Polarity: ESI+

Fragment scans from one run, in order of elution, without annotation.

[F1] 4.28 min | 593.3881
s, over 25%: 593.386
m, 5 to 25%: 591.317
w, up to 5%: 131.083; 168.098; 175.054; 182.104; 239.094; 269.155; 309.177; 335.186; 407.199; 573.300; 590.293; 590.340

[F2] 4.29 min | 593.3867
s, over 25%: 593.386
m, 5 to 25%: 590.309; 591.318
w, up to 5%: 107.046; 109.063; 125.066; 190.119; 229.148; 321.208; 379.200; 381.176; 411.314; 477.268; 521.264

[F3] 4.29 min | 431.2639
s, over 25%: 431.262
m, 5 to 25%: 429.258
w, up to 5%: 119.084; 133.088; 147.037; 151.069; 167.107; 187.115; 199.099; 371.221; 372.239; 411.216; 428.279; 429.180

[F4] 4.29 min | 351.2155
s, over 25%: 349.199; 351.213
m, 5 to 25%: 125.056; 130.999; 151.111; 167.008
w, up to 5%: 156.094; 183.141; 227.135; 227.167; 245.067; 253.131; 261.140; 299.104

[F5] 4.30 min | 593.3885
s, over 25%: 593.388
m, 5 to 25%: 591.309; 591.348
w, up to 5%: 187.104; 189.089; 310.177; 349.204; 379.201; 453.248; 517.719; 557.326; 575.350; 590.300; 590.350

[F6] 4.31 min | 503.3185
s, over 25%: 503.320
m, 5 to 25%: 177.095; 483.363; 501.261; 501.283
w, up to 5%: 153.117; 197.133; 217.116; 299.156; 307.154; 330.195; 368.154; 469.286; 483.663

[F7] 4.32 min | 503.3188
s, over 25%: 503.319
m, 5 to 25%: 501.278
w, up to 5%: 117.092; 121.102; 173.075; 331.183; 335.149; 379.221; 385.207; 445.284; 467.268; 485.243; 487.281; 501.242

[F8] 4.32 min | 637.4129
s, over 25%: 637.413
m, 5 to 25%: 635.300; 635.381
w, up to 5%: 187.113; 187.148; 217.064; 325.169; 351.225; 367.210; 476.257; 485.144; 545.774; 617.300; 634.332

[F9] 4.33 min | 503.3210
s, over 25%: 503.319
w, up to 5%: 119.082; 133.091; 265.180; 281.170; 447.226; 467.333; 470.248; 483.296; 483.337; 487.250; 500.294; 501.253; 501.286

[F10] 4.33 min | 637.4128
s, over 25%: 637.413
m, 5 to 25%: 521.314; 634.366; 635.324; 635.383
w, up to 5%: 207.103; 267.155; 347.156; 349.196; 359.142; 391.182; 397.034; 461.244; 519.280

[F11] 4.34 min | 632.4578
s, over 25%: 83.048; 95.087; 117.091; 125.095; 205.118; 256.155; 291.214; 317.175; 420.223; 433.263; 585.346; 615.431; 630.292; 632.457

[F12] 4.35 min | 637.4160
s, over 25%: 637.413
m, 5 to 25%: 635.302; 635.377
w, up to 5%: 116.109; 119.092; 131.082; 245.104; 265.197; 337.193; 341.194; 377.227; 383.258; 543.266; 591.214

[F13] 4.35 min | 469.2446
s, over 25%: 467.225; 467.262; 469.243
m, 5 to 25%: 99.045; 125.003; 125.066; 163.096; 177.093; 221.117; 337.159; 369.128; 369.161; 413.274; 452.284

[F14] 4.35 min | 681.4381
s, over 25%: 681.439
m, 5 to 25%: 183.104; 195.103; 241.135; 263.082; 349.194; 353.224; 482.743; 499.737; 609.259; 679.340; 679.408
w, up to 5%: 292.133; 454.140

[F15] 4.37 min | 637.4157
s, over 25%: 635.324; 635.388; 637.414
m, 5 to 25%: 219.094; 249.149; 280.145; 285.124; 303.776; 337.202; 385.141; 563.211; 617.302; 634.370; 634.466

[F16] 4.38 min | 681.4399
s, over 25%: 681.438
m, 5 to 25%: 678.384; 679.370
w, up to 5%: 165.027; 184.072; 341.271; 353.214; 399.242; 424.254; 469.168; 646.885; 678.343; 678.429; 679.302

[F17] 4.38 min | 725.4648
s, over 25%: 725.466
m, 5 to 25%: 184.077; 185.131; 236.081; 315.064; 327.205; 351.215; 375.205; 435.284; 496.197; 722.378; 723.363; 723.397; 723.461

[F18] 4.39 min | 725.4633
s, over 25%: 725.467
m, 5 to 25%: 184.074; 403.212; 479.180; 561.167; 722.433; 723.307; 723.362
w, up to 5%: 125.068; 298.058; 419.203; 571.300; 691.365; 717.188

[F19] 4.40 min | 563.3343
s, over 25%: 561.340
m, 5 to 25%: 139.071; 211.131; 309.168; 338.681; 351.212; 358.180; 398.055; 421.258; 475.678; 495.179; 543.322; 560.328; 561.254

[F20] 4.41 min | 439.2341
s, over 25%: 439.228
m, 5 to 25%: 85.063; 109.105; 139.112; 165.086; 217.193; 224.107; 244.112; 263.106; 279.131; 307.193; 436.271; 437.200; 437.285

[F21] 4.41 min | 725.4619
s, over 25%: 725.465
m, 5 to 25%: 143.106; 149.098; 195.123; 309.103; 349.199; 439.251; 445.251; 531.254; 668.364; 722.348; 722.923; 723.367; 723.428

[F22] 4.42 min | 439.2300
s, over 25%: 437.255; 439.231
m, 5 to 25%: 121.104; 136.043; 159.003; 169.048; 201.074; 207.139; 230.149; 267.124; 312.126; 349.183; 436.253; 437.214

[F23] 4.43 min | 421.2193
s, over 25%: 419.239; 419.270; 421.222
m, 5 to 25%: 169.109; 211.095; 233.117; 254.129; 273.106; 274.121; 279.327; 285.008; 297.165; 363.264; 419.174

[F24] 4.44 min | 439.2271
s, over 25%: 439.231
m, 5 to 25%: 125.098; 139.112; 211.097; 223.084; 227.140; 245.138; 257.039; 263.138; 312.125; 403.285; 436.281; 437.198; 437.253

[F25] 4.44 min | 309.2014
s, over 25%: 309.202
m, 5 to 25%: 99.080; 123.115; 141.127; 157.098; 193.033; 193.146; 223.118; 233.112; 249.141; 291.198; 294.151; 307.149; 307.191

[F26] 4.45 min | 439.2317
s, over 25%: 439.230
m, 5 to 25%: 294.119; 436.277; 437.245; 437.277
w, up to 5%: 139.110; 194.025; 249.149; 251.131; 265.136; 279.171; 399.155; 403.206; 423.129

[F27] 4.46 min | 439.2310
s, over 25%: 439.230
m, 5 to 25%: 264.156; 294.117; 312.125; 423.119; 436.269; 437.215; 437.265
w, up to 5%: 125.098; 227.142; 245.081; 251.129; 285.018; 294.172

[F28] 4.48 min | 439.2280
s, over 25%: 439.230
m, 5 to 25%: 133.086; 139.114; 143.108; 156.011; 211.080; 285.025; 294.129; 312.124; 327.159; 423.098; 436.280; 437.252; 437.285

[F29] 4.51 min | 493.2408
s, over 25%: 249.108; 491.226; 491.261; 493.243
m, 5 to 25%: 95.089; 125.099; 147.115; 204.117; 205.127; 235.139; 405.180; 490.247; 490.290; 491.186

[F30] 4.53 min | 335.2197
s, over 25%: 335.221
m, 5 to 25%: 136.092; 162.057; 177.163; 209.118; 224.123; 257.150; 261.944; 266.161; 317.208; 333.176; 333.196
w, up to 5%: 210.100; 294.163

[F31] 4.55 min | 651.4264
s, over 25%: 651.426
m, 5 to 25%: 648.326; 649.352
w, up to 5%: 99.047; 142.127; 184.092; 265.163; 298.210; 333.216; 337.199; 376.211; 397.177; 465.191; 635.349

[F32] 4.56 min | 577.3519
s, over 25%: 505.335; 577.348
m, 5 to 25%: 95.084; 133.103; 184.145; 363.188; 373.183; 461.234; 463.254; 506.336; 521.341; 574.305; 575.317
w, up to 5%: 235.096

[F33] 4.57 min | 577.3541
s, over 25%: 505.338; 575.320; 575.351; 577.354
m, 5 to 25%: 251.176; 307.155; 355.121; 382.230; 420.247; 461.249; 463.266; 506.344; 508.336; 559.337

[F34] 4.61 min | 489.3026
s, over 25%: 489.306
m, 5 to 25%: 487.265
w, up to 5%: 125.100; 161.096; 232.127; 233.167; 243.160; 265.192; 299.096; 331.149; 375.204; 449.200; 469.223; 469.298

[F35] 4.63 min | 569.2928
s, over 25%: 569.293
m, 5 to 25%: 245.136; 333.228; 363.652; 381.191; 395.182; 409.168; 410.220; 509.230; 535.338; 566.373; 567.260; 567.283; 567.353

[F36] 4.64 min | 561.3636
s, over 25%: 561.357
m, 5 to 25%: 355.189; 413.227; 559.320
w, up to 5%: 177.123; 267.155; 363.203; 381.280; 385.313; 447.274; 448.273; 487.325; 505.271; 558.304

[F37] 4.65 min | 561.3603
s, over 25%: 561.359
m, 5 to 25%: 559.323
w, up to 5%: 249.107; 299.150; 303.156; 326.191; 335.221; 345.205; 417.217; 447.269; 501.282; 558.273; 558.336; 558.411

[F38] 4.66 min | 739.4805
s, over 25%: 739.483
m, 5 to 25%: 121.100; 125.094; 225.122; 239.057; 308.198; 335.217; 499.318; 701.427; 737.348; 737.389; 737.428
w, up to 5%: 209.189; 365.120

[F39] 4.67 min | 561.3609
s, over 25%: 561.358
m, 5 to 25%: 559.322
w, up to 5%: 108.094; 119.088; 123.079; 127.075; 135.120; 227.140; 355.182; 415.210; 445.254; 463.262; 541.390; 558.318

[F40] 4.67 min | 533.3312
s, over 25%: 531.291; 531.345; 533.327
m, 5 to 25%: 129.092; 184.067; 213.111; 251.124; 355.217; 357.212; 513.251; 515.324; 517.318; 518.318; 519.321

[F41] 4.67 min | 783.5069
s, over 25%: 783.508
m, 5 to 25%: 137.097; 155.104; 181.001; 184.070; 243.121; 292.904; 351.204; 418.254; 523.155; 608.784; 731.331; 780.471; 781.368

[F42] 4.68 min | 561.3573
s, over 25%: 561.360
m, 5 to 25%: 559.317
w, up to 5%: 208.995; 217.143; 227.127; 228.164; 245.071; 277.179; 333.168; 370.243; 419.239; 503.289; 543.354; 558.329

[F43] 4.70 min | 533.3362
s, over 25%: 299.199; 309.203; 373.220; 497.304; 515.325; 531.290; 531.359
m, 5 to 25%: 125.095; 169.089; 189.113; 227.124; 343.186; 495.261; 530.323

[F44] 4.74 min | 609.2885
s, over 25%: 607.334; 609.290
m, 5 to 25%: 125.095; 209.084; 227.121; 387.194; 415.168; 443.164; 477.969; 585.271; 606.275; 606.344; 607.277; 607.398

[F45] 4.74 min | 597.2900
s, over 25%: 597.292
m, 5 to 25%: 143.069; 153.089; 251.174; 277.208; 333.166; 409.173; 437.211; 594.325; 595.334
w, up to 5%: 209.079; 277.174; 296.160; 409.255

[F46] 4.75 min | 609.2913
s, over 25%: 609.289
m, 5 to 25%: 125.100; 189.116; 423.199; 606.345; 606.384; 607.319; 607.358; 607.390
w, up to 5%: 133.102; 211.085; 333.201; 368.263; 539.277

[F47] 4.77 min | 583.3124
s, over 25%: 583.307
m, 5 to 25%: 395.210; 567.370; 580.362; 581.314
w, up to 5%: 147.125; 199.037; 201.128; 211.169; 294.145; 391.177; 397.217; 423.194; 580.287

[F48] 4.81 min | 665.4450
s, over 25%: 665.445
w, up to 5%: 93.074; 163.070; 213.059; 249.146; 251.094; 251.124; 280.128; 337.170; 337.192; 341.156; 529.360; 663.328; 663.371

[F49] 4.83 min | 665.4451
s, over 25%: 665.445
w, up to 5%: 185.082; 201.043; 208.861; 281.085; 359.194; 381.193; 417.234; 631.442; 643.355; 662.402; 663.256; 663.328; 663.434

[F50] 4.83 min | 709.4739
s, over 25%: 709.473
m, 5 to 25%: 707.433
w, up to 5%: 161.134; 173.123; 184.076; 227.143; 231.054; 291.206; 395.170; 395.434; 437.197; 651.429; 706.512; 707.397

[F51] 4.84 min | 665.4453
s, over 25%: 665.444
w, up to 5%: 117.092; 149.100; 227.130; 279.153; 293.136; 335.188; 335.225; 351.214; 475.245; 476.261; 662.394; 663.313; 663.375

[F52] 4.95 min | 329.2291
s, over 25%: 329.229
m, 5 to 25%: 97.029; 127.111; 133.092; 154.050; 167.109; 189.114; 248.107; 265.219; 266.183; 279.125; 281.161; 311.226; 327.183

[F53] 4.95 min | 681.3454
s, over 25%: 679.339; 679.420; 681.349
m, 5 to 25%: 155.108; 219.138; 351.215; 365.231; 415.241; 437.225; 447.337; 492.277; 591.371; 665.433; 678.343

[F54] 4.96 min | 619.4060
s, over 25%: 540.006; 619.401
m, 5 to 25%: 245.936; 246.919; 269.937; 329.955; 331.954; 351.965; 393.972; 415.970; 475.996; 477.989; 558.017; 617.371

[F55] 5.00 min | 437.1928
s, over 25%: 437.196
m, 5 to 25%: 435.274
w, up to 5%: 153.129; 173.102; 228.972; 241.189; 277.151; 279.178; 289.161; 357.029; 405.177; 407.264; 409.159; 435.235

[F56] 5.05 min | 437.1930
s, over 25%: 435.276; 437.198
m, 5 to 25%: 185.073; 189.113; 189.160; 195.034; 221.077; 227.223; 239.186; 246.985; 391.146; 409.153; 417.275; 430.137

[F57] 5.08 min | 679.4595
s, over 25%: 679.462
m, 5 to 25%: 677.345; 677.405
w, up to 5%: 154.089; 159.070; 184.072; 227.129; 335.190; 337.202; 435.248; 493.228; 517.307; 641.287; 676.368

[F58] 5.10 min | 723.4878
s, over 25%: 723.487
w, up to 5%: 184.074; 245.118; 254.220; 257.039; 268.100; 270.145; 402.238; 409.216; 633.379; 703.363; 720.368; 721.416; 721.461

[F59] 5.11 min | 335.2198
s, over 25%: 335.219
m, 5 to 25%: 79.051; 81.070; 83.085; 183.030; 211.113; 211.148; 246.071; 295.141; 316.181; 324.175; 333.177; 333.197
w, up to 5%: 290.149

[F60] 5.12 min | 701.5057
s, over 25%: 117.091; 175.134; 701.499
m, 5 to 25%: 103.072; 161.121; 233.174; 259.132; 291.215; 335.237; 401.221; 451.317; 528.329; 698.310; 699.375

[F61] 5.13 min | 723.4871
s, over 25%: 723.485
w, up to 5%: 108.092; 117.093; 151.066; 153.094; 181.125; 184.075; 409.228; 425.238; 694.542; 720.353; 721.363; 721.411; 721.495

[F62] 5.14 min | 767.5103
s, over 25%: 767.509
m, 5 to 25%: 765.437
w, up to 5%: 155.094; 215.131; 227.065; 281.179; 295.229; 392.192; 441.206; 477.287; 505.210; 550.664; 581.307; 764.384

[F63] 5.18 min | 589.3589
s, over 25%: 81.068; 97.100; 117.090; 171.102; 227.132; 251.130; 335.176; 401.256; 402.258; 553.337; 572.355; 586.424; 587.382
m, 5 to 25%: 251.799

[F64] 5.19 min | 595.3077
s, over 25%: 593.328; 595.311
m, 5 to 25%: 437.211; 592.373
w, up to 5%: 99.042; 101.058; 133.105; 202.097; 230.101; 373.675; 379.207; 407.201; 523.277; 593.216

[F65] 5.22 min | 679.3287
s, over 25%: 677.443; 679.332
m, 5 to 25%: 119.085; 184.074; 190.105; 237.147; 241.159; 265.092; 415.240; 456.939; 521.291; 676.372; 677.301; 677.358

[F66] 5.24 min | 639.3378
s, over 25%: 639.338
m, 5 to 25%: 115.078; 183.102; 207.133; 381.229; 451.223; 602.335; 608.391; 636.379; 637.350; 637.404
w, up to 5%: 177.090; 245.069; 325.181

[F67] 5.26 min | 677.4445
s, over 25%: 677.447
m, 5 to 25%: 675.414
w, up to 5%: 121.104; 167.107; 176.127; 184.071; 257.120; 279.164; 401.234; 417.135; 438.225; 600.334; 657.411; 675.372

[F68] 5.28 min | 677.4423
s, over 25%: 677.443
w, up to 5%: 104.067; 125.092; 219.112; 281.172; 283.153; 293.128; 360.218; 411.245; 411.298; 498.407; 674.400; 674.683; 675.374

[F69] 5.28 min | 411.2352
s, over 25%: 411.240
m, 5 to 25%: 95.084; 254.195; 267.131; 275.160; 377.280; 387.144; 393.355; 394.358; 405.112; 405.163; 409.194; 409.254; 409.296

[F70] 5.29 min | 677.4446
s, over 25%: 677.446
m, 5 to 25%: 184.074
w, up to 5%: 81.070; 153.087; 361.160; 416.238; 450.222; 463.265; 566.270; 619.435; 657.384; 675.370; 675.421; 675.637

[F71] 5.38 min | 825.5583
s, over 25%: 825.553
m, 5 to 25%: 511.347
w, up to 5%: 121.081; 199.125; 274.276; 453.194; 455.273; 477.295; 497.299; 525.305; 821.520; 821.600; 822.458; 823.464

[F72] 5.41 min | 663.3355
s, over 25%: 663.338
m, 5 to 25%: 193.157; 349.194; 437.215; 475.225; 660.405; 661.339
w, up to 5%: 227.129; 335.200; 383.241; 438.214; 476.242; 661.391; 661.432

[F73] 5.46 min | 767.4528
s, over 25%: 767.458
m, 5 to 25%: 127.077; 189.111; 213.120; 216.119; 301.076; 383.154; 437.216; 730.486; 753.433; 763.436; 765.413; 765.446; 765.519

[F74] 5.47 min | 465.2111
s, over 25%: 385.293; 386.298
m, 5 to 25%: 121.104; 133.106; 137.072; 183.116; 375.075; 419.179; 421.197; 429.316; 442.119; 442.208; 460.171; 463.281

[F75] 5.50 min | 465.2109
s, over 25%: 385.291
m, 5 to 25%: 386.293; 419.178; 437.189; 442.193
w, up to 5%: 83.049; 125.093; 183.108; 184.124; 229.088; 263.101; 381.286; 429.343; 449.362

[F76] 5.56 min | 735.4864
s, over 25%: 735.488
w, up to 5%: 259.243; 341.269; 383.155; 385.295; 386.302; 402.192; 419.175; 421.226; 422.669; 726.836; 727.358; 733.328; 733.452

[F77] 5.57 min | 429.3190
s, over 25%: 429.318
m, 5 to 25%: 105.040; 123.088; 145.104; 147.118; 190.948; 197.127; 297.246; 359.306; 367.295; 377.249; 411.332; 427.295; 427.321

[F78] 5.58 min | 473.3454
s, over 25%: 473.344
m, 5 to 25%: 80.052; 99.081; 107.086; 111.084; 117.093; 135.119; 147.118; 175.094; 197.142; 234.163; 454.298; 471.327; 471.343

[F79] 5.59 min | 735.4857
s, over 25%: 735.487
m, 5 to 25%: 385.285; 401.168; 437.191
w, up to 5%: 173.122; 217.088; 341.270; 342.280; 371.162; 419.180; 421.198; 727.357; 733.389; 733.452

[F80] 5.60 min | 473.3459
s, over 25%: 117.092; 471.333; 473.345
m, 5 to 25%: 125.096; 146.108; 160.125; 166.099; 169.111; 169.126; 213.127; 233.178; 240.990; 426.210; 439.258

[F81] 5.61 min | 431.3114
s, over 25%: 117.089; 175.133; 429.318
m, 5 to 25%: 115.081; 117.069; 137.105; 146.112; 233.172; 291.222; 393.351; 403.197; 411.361; 427.211; 429.250

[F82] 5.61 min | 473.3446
s, over 25%: 473.348
m, 5 to 25%: 85.067; 99.083; 117.090; 119.085; 149.135; 175.114; 175.132; 209.155; 259.167; 267.181; 453.336; 455.352; 471.323

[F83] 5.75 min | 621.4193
s, over 25%: 540.006; 621.418
m, 5 to 25%: 243.943; 245.938; 289.944; 331.954; 351.963; 393.970; 413.977; 455.988; 475.994; 477.989; 558.016; 619.311

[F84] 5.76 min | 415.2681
s, over 25%: 415.268
m, 5 to 25%: 82.069; 111.085; 145.101; 157.089; 172.941; 189.161; 395.250; 395.289; 399.325; 404.224; 413.238; 413.286; 413.336

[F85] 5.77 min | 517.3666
s, over 25%: 517.367
m, 5 to 25%: 93.066; 125.016; 133.104; 167.106; 181.038; 184.075; 245.232; 358.658; 385.191; 451.225; 500.326; 501.349; 515.399

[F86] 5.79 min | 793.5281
s, over 25%: 793.530
m, 5 to 25%: 675.461; 693.480; 694.475
w, up to 5%: 115.075; 180.068; 184.072; 191.110; 348.037; 523.646; 537.393; 646.393; 779.913; 790.497

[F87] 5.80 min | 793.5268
s, over 25%: 793.529
m, 5 to 25%: 693.479; 694.483
w, up to 5%: 89.069; 227.135; 343.667; 525.278; 675.467; 695.490; 775.473; 789.576; 790.502; 791.007; 791.416

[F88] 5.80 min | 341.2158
s, over 25%: 85.103; 91.038; 91.053; 151.019; 165.138; 185.019; 187.099; 213.058; 241.079; 245.082; 259.171; 266.149; 307.271; 339.261

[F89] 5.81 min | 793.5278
s, over 25%: 793.527
m, 5 to 25%: 693.469
w, up to 5%: 147.120; 227.122; 329.139; 449.240; 451.275; 451.318; 472.336; 694.491; 715.517; 790.403; 791.460; 791.567

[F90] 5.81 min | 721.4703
s, over 25%: 721.471
m, 5 to 25%: 125.094; 385.177; 719.470
w, up to 5%: 189.110; 225.143; 227.111; 248.970; 295.177; 376.240; 379.272; 415.228; 448.304; 719.385

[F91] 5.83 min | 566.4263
s, over 25%: 199.181; 227.175; 228.178; 340.260; 453.345; 538.429; 566.430
m, 5 to 25%: 117.091; 200.184; 205.120; 295.236; 341.258; 454.341; 539.422
